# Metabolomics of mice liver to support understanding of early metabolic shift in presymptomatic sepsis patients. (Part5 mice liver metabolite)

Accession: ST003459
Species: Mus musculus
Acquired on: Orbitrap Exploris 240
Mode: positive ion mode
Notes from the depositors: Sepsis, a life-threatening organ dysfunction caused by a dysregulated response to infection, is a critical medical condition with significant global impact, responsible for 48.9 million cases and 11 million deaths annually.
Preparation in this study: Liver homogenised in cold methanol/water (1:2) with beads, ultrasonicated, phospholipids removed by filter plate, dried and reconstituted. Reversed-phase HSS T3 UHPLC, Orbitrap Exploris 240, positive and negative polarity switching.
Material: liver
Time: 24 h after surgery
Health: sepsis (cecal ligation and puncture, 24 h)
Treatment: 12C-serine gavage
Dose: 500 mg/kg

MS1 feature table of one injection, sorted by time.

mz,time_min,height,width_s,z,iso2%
247.116,5.58,5.8e4,3,-,-
384.772,5.59,2.9e5,3,2,-
249.127,5.59,1.6e5,3,-,-
256.850,5.59,5.6e4,4,-,-
300.217,5.60,1.8e5,3,-,-
221.170,5.60,1.6e5,3,-,-
430.126,5.60,7.6e4,3,-,-
232.154,5.61,5.8e5,4,-,-
117.959,5.62,7.1e5,6,-,-
222.149,5.62,2.3e5,4,1,-
369.255,5.62,1.4e5,2,-,-
100.112,5.62,1.0e5,150,-,-
359.104,5.62,7.0e4,3,-,-
264.159,5.64,1.2e5,4,-,-
128.143,5.64,5.7e4,6,-,-
253.118,5.65,2.9e5,3,-,-
136.112,5.65,8.2e4,11,-,-
159.065,5.66,5.7e4,4,-,-
89.060,5.67,7.3e5,3,1,-
133.086,5.67,6.6e5,3,1,-
217.105,5.67,2.9e5,3,-,-
177.112,5.67,2.7e5,3,-,-
334.186,5.67,2.4e5,3,-,-
281.150,5.67,1.4e5,3,-,-
272.106,5.67,9.3e4,3,-,-
212.149,5.67,7.3e4,3,-,-
153.041,5.67,6.1e4,3,-,-
219.134,5.68,2.5e5,3,-,-
242.096,5.68,2.1e5,3,-,-
241.215,5.68,1.8e5,3,-,-
377.146,5.69,2.4e5,3,-,-
137.046,5.69,1.8e5,3,-,-
251.077,5.69,1.7e5,3,-,-
494.261,5.69,1.2e5,3,-,-
248.113,5.71,9.8e4,4,-,-
318.191,5.71,9.6e4,3,-,-
114.066,5.71,8.3e4,12,-,-
230.102,5.71,6.7e4,3,-,-
468.246,5.71,6.2e4,4,-,-
203.139,5.73,2.7e5,3,-,-
246.145,5.73,1.3e5,3,-,-
161.071,5.74,1.1e5,3,-,-
179.091,5.74,6.2e4,6,-,-
256.850,5.75,3.6e5,3,3,-
300.202,5.75,3.3e5,3,-,-
283.175,5.75,1.9e5,3,-,-
346.222,5.77,8.3e4,2,-,-
283.104,5.78,2.6e5,3,-,-
263.889,5.78,1.3e5,74,-,-
261.145,5.78,5.6e4,3,-,-
242.100,5.79,7.3e5,4,-,-
117.959,5.79,7.1e5,6,-,-
260.160,5.79,5.0e5,3,-,-
202.107,5.79,2.7e5,4,-,-
90.055,5.79,2.1e5,4,-,-
243.134,5.79,1.5e5,4,-,-
242.150,5.79,1.5e5,3,-,-
184.097,5.79,1.1e5,4,-,-
149.961,5.79,9.5e4,137,-,-
350.153,5.79,5.9e4,3,-,-
258.074,5.79,5.7e4,3,-,-
269.159,5.80,4.7e5,5,1,-
237.123,5.80,2.5e5,3,-,-
384.115,5.81,8.5e4,3,-,-
360.216,5.81,6.1e4,3,-,-
206.139,5.82,2.1e5,5,-,-
196.097,5.82,2.0e5,3,-,-
234.178,5.82,1.4e5,2,-,-
193.138,5.82,1.2e5,2,-,-
221.170,5.84,4.2e5,3,2,-
189.123,5.84,8.4e4,2,-,-
254.094,5.85,2.2e5,3,-,-
659.372,5.85,1.8e5,3,-,-
223.108,5.85,1.2e5,2,1,-
477.234,5.85,8.2e4,4,-,-
165.112,5.85,6.9e4,6,-,-
281.912,5.85,5.6e4,109,-,-
203.139,5.86,5.2e5,4,1,-
208.097,5.86,1.6e5,3,-,-
132.102,5.86,1.4e5,5,-,-
115.039,5.87,4.2e5,3,-,-
300.217,5.88,4.5e5,3,-,-
233.150,5.88,4.4e5,4,-,-
252.109,5.88,1.6e5,4,-,-
256.850,5.89,5.2e5,3,3,-
304.176,5.89,3.9e5,4,1,-
269.159,5.91,3.7e5,3,-,-
157.083,5.91,9.8e4,6,-,-
270.155,5.92,2.5e5,3,-,-
300.199,5.92,8.9e4,4,-,-
235.118,5.92,6.5e4,3,-,-
159.102,5.93,3.2e5,3,-,-
258.170,5.93,2.5e5,3,-,-
85.065,5.93,1.7e5,3,-,-
276.180,5.93,1.7e5,3,-,-
499.251,5.93,8.6e4,3,-,-
71.049,5.93,6.5e4,5,-,-
264.188,5.94,1.5e5,3,-,-
231.170,5.95,2.9e5,3,-,-
95.060,5.95,7.2e4,6,-,-
